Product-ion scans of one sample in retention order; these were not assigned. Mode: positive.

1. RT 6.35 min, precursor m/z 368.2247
89.062 : 70; 91.058 : 160; 141.010 : 79; 159.015 : 77;
169.170 : 65; 171.009 : 115; 176.094 : 79; 185.030 : 89;
186.144 : 77; 197.060 : 66; 209.106 : 64; 237.821 : 72;
289.156 : 65; 303.265 : 64; 322.316 : 114; 327.199 : 1000;
328.200 : 139; 329.230 : 66; 345.207 : 544; 346.214 : 91;
347.219 : 69; 353.273 : 63

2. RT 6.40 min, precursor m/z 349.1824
103.077 : 837; 109.061 : 558; 110.103 : 582; 125.098 : 1000;
141.159 : 791; 173.133 : 582; 179.018 : 767; 203.176 : 663;
213.131 : 558; 221.081 : 733; 221.891 : 547; 223.078 : 791;
225.128 : 989; 231.064 : 686; 291.222 : 593; 291.252 : 605;
330.245 : 744; 333.243 : 756; 333.302 : 605; 334.154 : 582;
339.218 : 558; 347.198 : 593

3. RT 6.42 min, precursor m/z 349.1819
120.091 : 563; 133.098 : 594; 141.093 : 615; 155.104 : 469;
165.066 : 500; 177.161 : 604; 209.090 : 646; 237.113 : 521;
262.232 : 500; 289.160 : 511; 291.246 : 490; 304.742 : 792;
306.153 : 469; 311.189 : 469; 322.202 : 667; 328.185 : 490;
331.199 : 469; 338.694 : 698; 344.714 : 719; 347.180 : 583;
347.224 : 1000; 347.258 : 563

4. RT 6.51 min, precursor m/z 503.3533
127.080 : 225; 145.102 : 228; 147.084 : 199; 151.111 : 326;
171.104 : 228; 195.144 : 244; 213.109 : 202; 253.204 : 218;
291.025 : 212; 335.118 : 254; 377.202 : 248; 397.169 : 248;
415.182 : 257; 440.154 : 212; 441.157 : 205; 449.396 : 218;
486.324 : 254; 487.300 : 212; 501.310 : 208; 501.365 : 283;
501.503 : 231; 503.352 : 1000

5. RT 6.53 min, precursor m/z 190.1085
85.098 : 345; 87.044 : 401; 88.046 : 458; 125.987 : 352;
130.083 : 979; 131.092 : 423; 145.104 : 352; 146.069 : 310;
148.019 : 366; 149.954 : 578; 151.033 : 275; 158.059 : 472;
162.134 : 479; 162.970 : 394; 163.092 : 479; 167.982 : 345;
190.105 : 1000

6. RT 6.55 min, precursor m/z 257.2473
89.059 : 422; 97.109 : 429; 117.095 : 407; 137.095 : 314;
154.100 : 379; 167.143 : 486; 180.188 : 150; 183.111 : 400;
188.111 : 379; 191.188 : 250; 195.083 : 307; 197.082 : 322;
199.172 : 364; 203.182 : 493; 205.119 : 322; 205.207 : 493;
214.096 : 379; 221.202 : 779; 239.203 : 436; 241.218 : 286;
242.009 : 200; 257.245 : 1000

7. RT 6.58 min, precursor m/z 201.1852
83.086 : 449; 96.936 : 493; 117.004 : 370; 117.088 : 391;
125.103 : 413; 131.042 : 109; 133.102 : 413; 153.028 : 1000;
159.143 : 290; 160.992 : 420; 184.073 : 370; 186.044 : 101;
201.185 : 681

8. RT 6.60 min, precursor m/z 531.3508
93.073 : 148; 105.050 : 161; 125.098 : 297; 127.112 : 239;
149.138 : 144; 171.104 : 305; 189.111 : 206; 203.150 : 144;
227.128 : 201; 239.107 : 142; 245.140 : 242; 253.106 : 239;
343.244 : 290; 369.234 : 373; 371.243 : 290; 387.239 : 415;
455.333 : 146; 488.179 : 193; 513.341 : 716; 529.322 : 250;
529.348 : 360; 531.347 : 1000

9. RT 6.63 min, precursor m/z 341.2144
85.107 : 140; 91.056 : 369; 95.088 : 125; 105.072 : 129;
107.051 : 195; 111.115 : 157; 117.069 : 148; 123.028 : 123;
159.008 : 157; 163.076 : 191; 165.090 : 123; 171.007 : 216;
171.026 : 127; 185.027 : 239; 213.061 : 129; 217.085 : 131;
224.097 : 129; 280.257 : 155; 301.142 : 409; 325.282 : 125;
339.187 : 133; 341.214 : 1000

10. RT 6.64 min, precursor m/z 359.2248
81.069 : 524; 93.071 : 619; 154.132 : 486; 161.128 : 495;
169.122 : 543; 172.135 : 514; 223.092 : 533; 253.229 : 810;
268.264 : 552; 281.133 : 514; 282.147 : 581; 283.265 : 514;
289.227 : 543; 297.237 : 676; 313.216 : 533; 334.307 : 714;
338.687 : 714; 341.216 : 1000; 342.307 : 514; 354.253 : 648;
357.223 : 524; 357.259 : 981

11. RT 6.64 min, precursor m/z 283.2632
79.055 : 421; 85.102 : 428; 97.063 : 436; 97.103 : 481;
121.103 : 880; 125.095 : 398; 129.091 : 594; 139.112 : 406;
143.105 : 436; 172.141 : 414; 181.166 : 504; 210.204 : 542;
219.202 : 398; 223.205 : 812; 229.188 : 406; 229.227 : 398;
239.243 : 444; 241.100 : 511; 247.241 : 1000; 255.232 : 436;
265.254 : 511; 281.183 : 428

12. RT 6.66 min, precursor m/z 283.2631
85.096 : 435; 107.085 : 448; 111.077 : 441; 113.136 : 552;
123.118 : 455; 124.122 : 766; 129.135 : 621; 139.114 : 421;
141.130 : 552; 143.109 : 421; 149.136 : 490; 171.138 : 648;
183.141 : 414; 185.155 : 786; 195.178 : 752; 224.252 : 538;
236.116 : 441; 247.241 : 979; 251.231 : 483; 255.115 : 469;
260.140 : 421; 265.252 : 1000

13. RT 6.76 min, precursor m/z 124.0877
83.064 : 91; 91.026 : 120; 124.089 : 1000

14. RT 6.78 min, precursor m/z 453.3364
114.094 : 900; 123.118 : 790; 127.110 : 690; 141.137 : 670;
157.101 : 760; 173.137 : 630; 203.142 : 670; 209.122 : 660;
218.105 : 660; 221.139 : 700; 232.153 : 650; 245.226 : 630;
264.151 : 640; 265.160 : 660; 276.208 : 1000; 279.232 : 680;
345.253 : 630; 423.737 : 720; 435.327 : 960; 437.341 : 870;
446.254 : 630; 451.312 : 750

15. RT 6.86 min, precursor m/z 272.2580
121.099 : 271; 123.119 : 320; 124.084 : 187; 133.098 : 266;
179.085 : 325; 181.070 : 350; 183.030 : 59; 187.076 : 128;
211.208 : 227; 212.201 : 251; 213.114 : 394; 222.096 : 153;
225.226 : 251; 229.070 : 261; 230.137 : 340; 231.157 : 128;
235.207 : 271; 254.211 : 94; 254.248 : 542; 261.155 : 320;
272.262 : 1000

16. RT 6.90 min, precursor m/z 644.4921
133.085 : 294; 167.104 : 192; 177.164 : 192; 196.146 : 172;
235.122 : 220; 277.111 : 189; 278.198 : 178; 313.167 : 184;
313.223 : 175; 346.254 : 198; 429.369 : 181; 457.333 : 203;
469.336 : 192; 485.328 : 192; 497.300 : 175; 517.310 : 175;
554.180 : 175; 627.425 : 189; 627.471 : 243; 629.483 : 195;
642.916 : 184; 644.488 : 1000

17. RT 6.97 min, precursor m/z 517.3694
89.057 : 74; 97.101 : 65; 116.071 : 70; 125.129 : 72;
138.053 : 67; 149.032 : 74; 162.002 : 69; 183.063 : 65;
188.102 : 79; 191.138 : 66; 216.105 : 68; 222.152 : 97;
254.217 : 68; 295.157 : 79; 327.195 : 71; 362.279 : 70;
369.275 : 67; 375.078 : 80; 451.324 : 79; 515.329 : 105;
515.362 : 169; 517.369 : 1000

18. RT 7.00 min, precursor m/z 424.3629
89.060 : 420; 95.087 : 531; 109.073 : 434; 109.101 : 490;
161.105 : 545; 161.140 : 518; 173.134 : 420; 177.140 : 441;
189.165 : 476; 198.099 : 427; 226.131 : 420; 243.136 : 476;
257.154 : 461; 285.184 : 441; 302.677 : 441; 321.243 : 552;
377.310 : 448; 381.162 : 441; 391.777 : 552; 407.336 : 1000;
408.332 : 448; 424.359 : 560

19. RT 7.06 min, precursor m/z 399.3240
95.087 : 471; 109.101 : 502; 110.112 : 244; 135.121 : 220;
162.116 : 282; 165.125 : 220; 175.150 : 217; 177.131 : 268;
177.163 : 361; 183.106 : 275; 189.135 : 275; 191.181 : 409;
195.138 : 313; 204.184 : 251; 207.142 : 354; 217.192 : 354;
255.245 : 227; 363.166 : 289; 363.332 : 330; 392.222 : 223;
397.336 : 364; 399.318 : 1000

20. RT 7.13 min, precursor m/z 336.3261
99.081 : 357; 111.077 : 388; 114.094 : 369; 151.099 : 357;
158.990 : 338; 161.138 : 325; 163.145 : 357; 179.111 : 452;
179.179 : 458; 226.233 : 331; 259.090 : 331; 260.246 : 382;
263.238 : 439; 277.293 : 427; 296.155 : 369; 299.228 : 388;
301.290 : 338; 302.293 : 446; 304.676 : 471; 307.162 : 414;
313.170 : 401; 319.299 : 1000

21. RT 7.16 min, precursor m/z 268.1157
85.102 : 214; 97.103 : 197; 101.063 : 204; 107.085 : 301;
109.104 : 187; 122.099 : 181; 129.092 : 334; 143.107 : 221;
145.100 : 224; 172.096 : 174; 173.086 : 197; 173.104 : 201;
187.095 : 204; 195.173 : 261; 212.145 : 207; 221.152 : 244;
228.057 : 191; 229.221 : 201; 233.226 : 268; 236.129 : 234;
257.157 : 217; 268.115 : 1000

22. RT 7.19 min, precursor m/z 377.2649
93.078 : 165; 124.077 : 156; 125.092 : 121; 143.047 : 167;
148.118 : 180; 166.089 : 141; 172.099 : 121; 173.102 : 143;
184.075 : 156; 184.108 : 137; 195.128 : 121; 213.073 : 117;
226.086 : 121; 233.132 : 128; 239.003 : 124; 250.164 : 137;
293.138 : 161; 297.189 : 137; 311.277 : 156; 323.688 : 147;
375.226 : 121; 377.265 : 1000

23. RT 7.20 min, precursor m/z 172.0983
83.087 : 218; 87.042 : 388; 93.069 : 394; 111.046 : 352;
114.096 : 430; 154.960 : 267; 161.062 : 388; 172.097 : 1000

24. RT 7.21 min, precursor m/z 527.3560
125.096 : 516; 133.086 : 500; 156.140 : 524; 185.110 : 500;
211.136 : 524; 231.124 : 582; 254.144 : 664; 295.133 : 738;
311.073 : 516; 320.192 : 721; 338.266 : 508; 384.235 : 541;
406.259 : 582; 483.375 : 959; 484.410 : 672; 491.376 : 631;
510.312 : 541; 512.366 : 623; 516.333 : 508; 525.314 : 738;
525.349 : 1000; 525.852 : 557

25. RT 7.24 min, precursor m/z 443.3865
121.101 : 563; 145.123 : 629; 161.135 : 309; 187.148 : 285;
189.159 : 320; 191.181 : 412; 196.112 : 265; 217.202 : 416;
243.142 : 254; 257.224 : 265; 259.259 : 289; 315.233 : 275;
319.151 : 419; 397.341 : 258; 403.275 : 265; 424.332 : 316;
425.339 : 361; 425.375 : 619; 427.357 : 491; 441.286 : 302;
441.331 : 581; 443.382 : 1000

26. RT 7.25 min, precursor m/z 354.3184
95.086 : 344; 99.073 : 307; 100.074 : 651; 101.082 : 312;
109.101 : 365; 111.082 : 365; 145.107 : 318; 205.057 : 359;
225.065 : 359; 239.190 : 365; 246.224 : 344; 254.103 : 359;
257.228 : 365; 266.216 : 339; 313.301 : 812; 322.673 : 359;
331.308 : 578; 332.302 : 427; 335.292 : 453; 336.296 : 328;
337.272 : 328; 354.319 : 1000

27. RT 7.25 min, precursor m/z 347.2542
100.091 : 479; 133.089 : 466; 151.099 : 459; 163.145 : 370;
164.152 : 356; 175.145 : 411; 177.135 : 418; 187.114 : 370;
232.113 : 301; 255.070 : 301; 266.145 : 308; 267.161 : 733;
290.256 : 384; 303.181 : 404; 310.162 : 315; 316.206 : 384;
317.176 : 343; 333.297 : 322; 334.718 : 445; 343.695 : 390;
345.315 : 466; 347.252 : 1000

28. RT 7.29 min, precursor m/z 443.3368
154.088 : 69; 171.117 : 64; 191.101 : 76; 215.181 : 114;
222.190 : 69; 229.199 : 119; 231.140 : 107; 243.207 : 101;
245.161 : 88; 245.210 : 68; 249.118 : 67; 265.176 : 62;
323.241 : 63; 407.329 : 91; 409.306 : 65; 423.321 : 77;
425.297 : 94; 425.342 : 172; 426.342 : 77; 427.354 : 98;
441.333 : 137; 443.338 : 1000

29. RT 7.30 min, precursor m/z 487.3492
83.084 : 264; 151.153 : 289; 173.091 : 255; 191.144 : 268;
191.182 : 301; 207.126 : 276; 225.104 : 255; 288.173 : 264;
297.282 : 272; 311.196 : 272; 337.228 : 255; 338.255 : 330;
423.326 : 326; 423.365 : 276; 427.318 : 377; 439.312 : 276;
468.407 : 686; 469.328 : 1000; 470.341 : 448; 485.281 : 314;
485.324 : 690; 485.381 : 368

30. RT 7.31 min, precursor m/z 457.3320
119.089 : 740; 123.112 : 810; 135.044 : 719; 135.119 : 810;
151.158 : 690; 173.138 : 592; 175.149 : 514; 211.211 : 556;
229.155 : 592; 235.246 : 542; 275.164 : 556; 315.238 : 620;
333.172 : 500; 345.230 : 514; 395.330 : 768; 411.319 : 676;
429.333 : 549; 439.366 : 810; 440.300 : 549; 441.306 : 535;
455.310 : 936; 455.321 : 1000

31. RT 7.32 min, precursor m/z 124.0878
88.022 : 96; 124.088 : 1000

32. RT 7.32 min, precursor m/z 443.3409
99.083 : 370; 129.092 : 381; 135.120 : 608; 142.093 : 360;
149.133 : 593; 163.148 : 365; 169.100 : 365; 171.110 : 360;
173.100 : 460; 189.124 : 434; 191.106 : 577; 207.178 : 397;
213.127 : 444; 233.195 : 360; 275.274 : 482; 345.260 : 397;
381.310 : 397; 424.320 : 746; 425.306 : 518; 425.342 : 1000;
426.339 : 376; 441.346 : 508

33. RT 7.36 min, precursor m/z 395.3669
87.048 : 105; 109.103 : 145; 125.133 : 163; 139.076 : 96;
145.102 : 198; 157.098 : 140; 159.117 : 226; 173.132 : 207;
183.111 : 105; 184.073 : 107; 188.156 : 115; 195.128 : 98;
199.147 : 165; 207.217 : 112; 213.164 : 139; 222.119 : 105;
227.197 : 118; 229.161 : 111; 235.243 : 99; 315.302 : 99;
393.295 : 128; 395.366 : 1000

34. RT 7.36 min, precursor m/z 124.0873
123.093 : 142; 123.120 : 99; 123.962 : 57; 124.035 : 133;
124.087 : 1000

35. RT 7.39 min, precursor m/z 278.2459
81.068 : 171; 97.101 : 201; 98.108 : 232; 149.023 : 1000;
168.134 : 151; 181.155 : 107; 196.132 : 232; 197.113 : 114;
203.182 : 201; 205.084 : 161; 209.156 : 181; 223.104 : 171;
241.082 : 141; 254.065 : 128; 257.059 : 201; 258.169 : 144;
258.227 : 178; 261.717 : 91; 278.243 : 607

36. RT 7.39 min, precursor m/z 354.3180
95.086 : 111; 97.103 : 116; 99.065 : 108; 107.089 : 121;
113.081 : 143; 114.096 : 150; 125.099 : 131; 129.072 : 194;
137.102 : 111; 159.121 : 118; 186.973 : 116; 219.019 : 126;
221.158 : 121; 247.234 : 163; 261.258 : 109; 275.282 : 120;
295.279 : 163; 313.284 : 222; 321.312 : 189; 331.302 : 643;
338.342 : 1000; 354.318 : 229

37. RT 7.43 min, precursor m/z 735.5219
109.100 : 64; 111.088 : 65; 117.097 : 84; 140.063 : 66;
169.193 : 70; 236.174 : 74; 259.138 : 64; 267.155 : 99;
271.098 : 81; 285.231 : 67; 346.132 : 66; 369.161 : 65;
378.333 : 112; 379.290 : 65; 418.259 : 85; 437.215 : 89;
465.318 : 75; 493.314 : 68; 588.383 : 68; 717.447 : 64;
733.438 : 88; 735.521 : 1000

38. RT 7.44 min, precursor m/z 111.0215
83.058 : 610; 89.002 : 715; 97.011 : 922; 99.010 : 767;
100.010 : 715; 100.856 : 429; 111.019 : 1000

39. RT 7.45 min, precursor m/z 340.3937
109.106 : 65; 111.120 : 59; 114.092 : 57; 121.106 : 83;
135.124 : 53; 140.037 : 68; 171.005 : 58; 181.190 : 53;
193.194 : 62; 198.192 : 57; 205.048 : 66; 232.210 : 56;
239.095 : 54; 275.273 : 166; 283.169 : 80; 283.271 : 53;
297.234 : 54; 307.260 : 56; 321.318 : 60; 338.269 : 57;
338.345 : 197; 340.392 : 1000

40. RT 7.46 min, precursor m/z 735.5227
97.069 : 69; 109.065 : 65; 143.107 : 67; 144.084 : 67;
171.065 : 68; 172.088 : 68; 239.141 : 70; 261.113 : 77;
291.208 : 97; 377.311 : 70; 378.292 : 63; 411.755 : 63;
421.726 : 64; 424.355 : 65; 425.257 : 73; 439.335 : 63;
531.289 : 70; 618.923 : 98; 626.489 : 65; 713.547 : 70;
733.466 : 78; 735.522 : 1000

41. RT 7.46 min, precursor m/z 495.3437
121.099 : 341; 145.121 : 290; 157.083 : 281; 199.133 : 276;
211.220 : 276; 225.167 : 336; 231.173 : 290; 237.095 : 272;
241.181 : 336; 270.314 : 576; 271.302 : 276; 330.212 : 286;
344.256 : 290; 351.311 : 313; 416.748 : 272; 457.326 : 300;
463.361 : 318; 492.336 : 300; 493.230 : 318; 493.291 : 304;
493.326 : 599; 495.339 : 1000

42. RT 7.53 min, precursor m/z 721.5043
109.102 : 47; 121.102 : 50; 137.097 : 47; 172.128 : 50;
193.120 : 50; 196.137 : 53; 228.157 : 66; 263.134 : 57;
277.303 : 75; 295.051 : 52; 317.172 : 50; 396.196 : 59;
414.272 : 50; 419.307 : 71; 443.369 : 59; 445.330 : 55;
449.319 : 55; 494.334 : 50; 712.772 : 49; 718.461 : 62;
719.447 : 116; 721.506 : 1000

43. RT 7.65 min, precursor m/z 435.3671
81.070 : 240; 83.084 : 248; 89.060 : 484; 97.104 : 528;
133.086 : 785; 139.081 : 325; 151.150 : 272; 175.072 : 240;
177.110 : 244; 195.211 : 281; 197.096 : 272; 197.230 : 293;
199.144 : 260; 203.148 : 480; 205.119 : 248; 215.182 : 240;
217.163 : 248; 252.123 : 264; 303.203 : 285; 415.379 : 293;
433.361 : 382; 435.363 : 1000

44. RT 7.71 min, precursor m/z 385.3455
97.065 : 233; 105.070 : 247; 108.085 : 253; 137.132 : 210;
151.109 : 210; 159.118 : 453; 173.130 : 270; 175.150 : 213;
184.126 : 217; 193.125 : 257; 201.166 : 203; 207.211 : 433;
221.237 : 217; 231.170 : 210; 264.154 : 217; 325.285 : 207;
365.255 : 270; 367.336 : 350; 368.339 : 453; 375.690 : 213;
383.270 : 217; 385.348 : 1000

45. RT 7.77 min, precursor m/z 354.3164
90.977 : 300; 99.064 : 344; 113.081 : 270; 123.121 : 283;
129.074 : 230; 147.123 : 296; 181.086 : 265; 182.195 : 335;
184.075 : 252; 239.236 : 239; 240.086 : 513; 253.289 : 265;
254.100 : 278; 282.281 : 252; 311.288 : 261; 313.296 : 887;
314.300 : 270; 315.178 : 261; 331.300 : 1000; 332.306 : 352;
333.700 : 322; 354.317 : 657

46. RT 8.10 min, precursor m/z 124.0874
123.063 : 22; 123.092 : 90; 123.964 : 24; 124.039 : 127;
124.087 : 1000; 124.119 : 25

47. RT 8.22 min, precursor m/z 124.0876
123.091 : 115; 123.965 : 35; 124.037 : 73; 124.088 : 1000;
124.159 : 12

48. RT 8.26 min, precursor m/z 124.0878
123.070 : 31; 123.090 : 203; 124.039 : 87; 124.088 : 1000

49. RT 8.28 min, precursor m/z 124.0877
107.073 : 31; 124.088 : 1000

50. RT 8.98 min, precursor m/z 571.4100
99.082 : 179; 115.113 : 659; 116.122 : 162; 117.092 : 249;
173.153 : 903; 174.153 : 311; 185.135 : 673; 214.156 : 1000;
215.161 : 165; 231.198 : 497; 243.120 : 162; 243.177 : 275;
249.215 : 174; 261.113 : 191; 272.188 : 235; 289.239 : 249;
301.726 : 369; 311.221 : 205; 365.291 : 169; 389.250 : 193;
487.314 : 183; 568.635 : 191

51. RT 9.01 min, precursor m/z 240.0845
83.089 : 223; 98.067 : 142; 107.085 : 188; 158.083 : 267;
171.104 : 122; 171.906 : 136; 172.096 : 1000; 181.069 : 70;
184.089 : 125; 186.222 : 270; 194.085 : 162; 195.083 : 177;
202.106 : 136; 205.193 : 99; 207.131 : 99; 225.143 : 148;
240.085 : 957

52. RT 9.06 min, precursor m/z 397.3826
83.086 : 134; 85.100 : 130; 97.101 : 119; 109.099 : 235;
123.125 : 125; 135.119 : 134; 137.130 : 121; 147.119 : 132;
161.133 : 149; 163.156 : 141; 167.041 : 125; 175.147 : 127;
228.145 : 165; 254.096 : 149; 257.231 : 125; 304.201 : 132;
313.286 : 141; 352.799 : 191; 355.177 : 143; 379.302 : 125;
395.244 : 121; 397.382 : 1000

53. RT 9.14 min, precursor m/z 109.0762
108.083 : 116; 109.076 : 1000; 109.366 : 42; 109.385 : 56;
109.476 : 30

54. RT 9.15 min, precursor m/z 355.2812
111.113 : 75; 121.106 : 110; 202.127 : 76; 212.114 : 84;
215.095 : 104; 217.074 : 106; 235.119 : 84; 240.077 : 107;
248.133 : 86; 272.113 : 67; 289.285 : 71; 296.145 : 117;
310.173 : 68; 321.310 : 70; 338.342 : 145; 339.342 : 73;
343.143 : 73; 353.197 : 78; 353.240 : 96; 353.325 : 101;
353.359 : 68; 355.283 : 1000

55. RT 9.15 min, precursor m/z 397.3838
85.106 : 552; 109.102 : 433; 110.107 : 425; 121.104 : 455;
147.123 : 455; 163.008 : 478; 163.158 : 470; 172.099 : 537;
175.148 : 851; 184.894 : 843; 192.146 : 433; 193.194 : 492;
229.159 : 545; 232.217 : 478; 243.220 : 448; 254.100 : 1000;
331.178 : 679; 344.263 : 455; 379.288 : 798; 380.317 : 463;
395.283 : 478; 397.381 : 858

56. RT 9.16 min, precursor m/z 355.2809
106.067 : 130; 110.074 : 149; 123.118 : 107; 124.088 : 139;
150.026 : 120; 158.091 : 86; 172.094 : 86; 177.114 : 105;
194.074 : 109; 227.128 : 141; 241.106 : 120; 242.847 : 128;
252.878 : 109; 272.953 : 88; 292.199 : 103; 310.344 : 103;
311.922 : 88; 333.163 : 91; 338.339 : 168; 353.313 : 122;
353.350 : 166; 355.281 : 1000

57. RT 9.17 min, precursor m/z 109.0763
92.049 : 102; 109.076 : 1000

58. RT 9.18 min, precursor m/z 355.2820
95.088 : 130; 111.073 : 89; 123.096 : 193; 125.085 : 75;
126.087 : 66; 126.110 : 68; 186.120 : 82; 211.168 : 146;
217.979 : 128; 231.136 : 88; 237.174 : 73; 259.135 : 77;
270.100 : 80; 271.134 : 99; 298.112 : 93; 309.295 : 124;
311.154 : 73; 322.159 : 69; 338.342 : 197; 353.229 : 64;
353.348 : 68; 355.283 : 1000

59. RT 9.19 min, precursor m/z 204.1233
87.046 : 280; 101.061 : 985; 106.067 : 309; 106.087 : 256;
130.081 : 319; 131.089 : 208; 133.973 : 213; 136.075 : 304;
144.100 : 101; 145.104 : 348; 147.079 : 290; 147.116 : 304;
158.071 : 217; 162.109 : 256; 162.904 : 217; 163.908 : 295;
177.116 : 193; 180.973 : 232; 187.123 : 391; 188.083 : 246;
189.119 : 213; 204.120 : 1000

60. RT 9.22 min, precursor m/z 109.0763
99.230 : 114; 109.077 : 1000

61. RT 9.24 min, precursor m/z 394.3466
109.106 : 223; 127.087 : 113; 133.095 : 74; 162.993 : 71;
164.114 : 85; 177.148 : 94; 206.108 : 74; 208.889 : 70;
209.231 : 92; 213.169 : 82; 225.131 : 88; 249.133 : 91;
254.084 : 80; 323.257 : 97; 328.174 : 70; 349.354 : 113;
350.343 : 79; 351.244 : 79; 372.219 : 83; 392.217 : 73;
392.361 : 70; 394.347 : 1000

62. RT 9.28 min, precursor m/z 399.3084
109.100 : 120; 112.077 : 137; 120.082 : 122; 147.116 : 127;
167.079 : 145; 170.128 : 122; 171.026 : 152; 173.065 : 142;
215.065 : 142; 227.110 : 165; 231.932 : 197; 243.213 : 142;
254.103 : 140; 284.261 : 132; 296.038 : 117; 317.161 : 117;
323.037 : 165; 330.201 : 177; 397.294 : 132; 397.381 : 132;
397.467 : 152; 399.310 : 1000

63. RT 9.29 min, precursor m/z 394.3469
97.103 : 168; 137.111 : 163; 151.099 : 129; 158.995 : 168;
159.113 : 145; 164.079 : 145; 187.092 : 134; 196.131 : 163;
207.220 : 232; 229.192 : 171; 251.180 : 166; 256.167 : 140;
313.166 : 145; 323.273 : 174; 329.253 : 158; 334.118 : 150;
336.356 : 132; 338.065 : 134; 358.245 : 132; 359.368 : 132;
377.335 : 245; 394.349 : 1000

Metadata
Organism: Homo sapiens
Instrument: maXis
Preparation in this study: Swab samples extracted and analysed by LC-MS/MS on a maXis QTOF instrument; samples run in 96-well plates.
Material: skin of right hand
Dataset: Amazon skin and environmental samples
Tags: Amazon, skin, environment
